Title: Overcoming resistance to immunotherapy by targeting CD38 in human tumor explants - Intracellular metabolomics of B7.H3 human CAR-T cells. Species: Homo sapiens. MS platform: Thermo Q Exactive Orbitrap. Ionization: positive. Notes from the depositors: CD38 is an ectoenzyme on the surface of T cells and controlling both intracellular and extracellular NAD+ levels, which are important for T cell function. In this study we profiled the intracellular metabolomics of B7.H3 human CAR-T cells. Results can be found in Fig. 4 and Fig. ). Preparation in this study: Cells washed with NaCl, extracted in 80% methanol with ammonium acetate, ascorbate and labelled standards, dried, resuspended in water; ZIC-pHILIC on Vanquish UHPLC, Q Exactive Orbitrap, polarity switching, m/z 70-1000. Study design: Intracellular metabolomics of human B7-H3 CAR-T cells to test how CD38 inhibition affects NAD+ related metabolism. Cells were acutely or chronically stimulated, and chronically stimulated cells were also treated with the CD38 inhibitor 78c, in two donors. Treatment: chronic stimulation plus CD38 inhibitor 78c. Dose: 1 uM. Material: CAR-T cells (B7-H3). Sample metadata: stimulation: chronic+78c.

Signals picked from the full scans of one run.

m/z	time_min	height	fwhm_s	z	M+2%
132.102	15.67	7.7e6	72	-	-
171.113	15.77	3.3e6	24	-	-
171.113	16.09	3.6e6	24	-	-
171.113	16.29	3.2e6	36	-	-
124.087	16.89	2.7e6	5	1	-
132.102	17.03	6.9e6	25	-	-
186.222	17.23	1.8e7	55	1	1
130.159	17.23	6.7e6	48	1	-
124.087	17.25	5.4e6	5	1	-
83.061	17.27	3.5e6	5	-	-
212.095	17.31	1.5e7	24	1	5
171.113	17.31	3.1e6	27	-	-
165.087	17.43	7.0e7	12	-	-
124.087	17.47	7.6e6	5	1	-
98.072	17.47	2.8e6	7	-	-
165.087	17.57	8.3e7	14	1	1
424.865	17.84	1.3e7	20	-	-
296.918	17.84	6.5e6	23	1	-
358.893	17.84	6.4e6	21	1	-
614.811	17.84	4.1e6	18	-	-
632.848	17.84	3.9e6	20	1	-
235.921	17.84	3.4e6	22	-	-
128.948	17.84	3.1e6	12	-	-
341.886	17.84	2.8e6	18	-	-
420.867	17.84	2.8e6	20	-	-
212.936	17.84	2.6e6	23	-	-
168.946	17.88	5.3e7	23	-	-
128.950	17.88	2.6e6	16	-	-
234.918	17.91	1.5e8	22	-	-
340.882	17.91	7.2e7	20	-	-
446.847	17.91	2.8e7	18	1	3
318.900	17.91	1.7e7	22	1	-
486.839	17.91	1.5e7	18	1	-
552.812	17.91	1.2e7	18	1	4
252.928	17.91	8.2e6	22	-	-
570.848	17.91	6.3e6	18	1	5
314.903	17.91	6.0e6	20	-	-
530.830	17.91	5.9e6	17	1	4
592.829	17.91	5.1e6	18	-	-
464.883	17.91	4.9e6	21	1	-
592.803	17.91	4.9e6	18	1	6
654.830	17.91	4.7e6	17	1	5
676.811	17.91	4.0e6	18	1	-
658.775	17.91	4.0e6	17	1	-
548.867	17.91	3.6e6	20	-	-
526.884	17.91	3.4e6	22	1	6
716.830	17.91	3.1e6	20	-	-
128.954	17.93	5.4e8	24	1	1
274.910	17.93	1.3e8	21	1	-
380.875	17.93	4.4e7	20	1	2
402.883	17.93	1.4e7	20	1	4
208.939	17.93	1.1e7	23	-	-
508.848	17.93	6.9e6	20	1	-
486.865	17.93	6.5e6	20	-	-
636.793	17.93	4.7e6	16	-	-
698.793	17.93	3.8e6	18	1	-
128.957	18.07	4.2e6	22	-	-
144.928	18.11	6.7e6	6	-	-
124.087	18.15	1.0e7	3	-	-
128.954	18.20	1.2e8	7	-	-
165.087	18.20	9.7e6	20	-	-
250.892	18.22	4.5e6	11	1	7
290.884	18.22	3.5e6	11	1	7
160.902	18.22	3.4e6	5	-	-
144.928	18.24	2.1e7	13	1	7
160.902	18.38	8.2e6	10	1	14
250.051	18.38	2.6e6	26	1	-
124.087	18.56	4.5e6	5	1	-
124.087	18.64	3.4e6	5	-	-
128.954	18.72	2.6e7	5	1	1
186.222	18.72	1.5e7	23	1	-
118.086	18.72	7.5e6	24	1	-
274.910	18.72	6.7e6	5	-	-
234.918	18.72	6.6e6	5	1	-
130.159	18.72	5.5e6	19	-	-
340.882	18.72	4.0e6	5	-	-
171.113	18.72	3.6e6	24	1	-
202.217	18.72	3.1e6	24	1	-
380.875	18.72	2.6e6	5	-	-
172.134	18.72	2.6e6	24	-	-
124.087	19.05	3.0e6	5	-	-
130.159	19.27	2.9e6	62	-	-
124.087	19.37	3.2e6	5	1	-
212.096	19.94	1.6e7	82	1	-
132.102	20.00	6.1e6	58	-	-
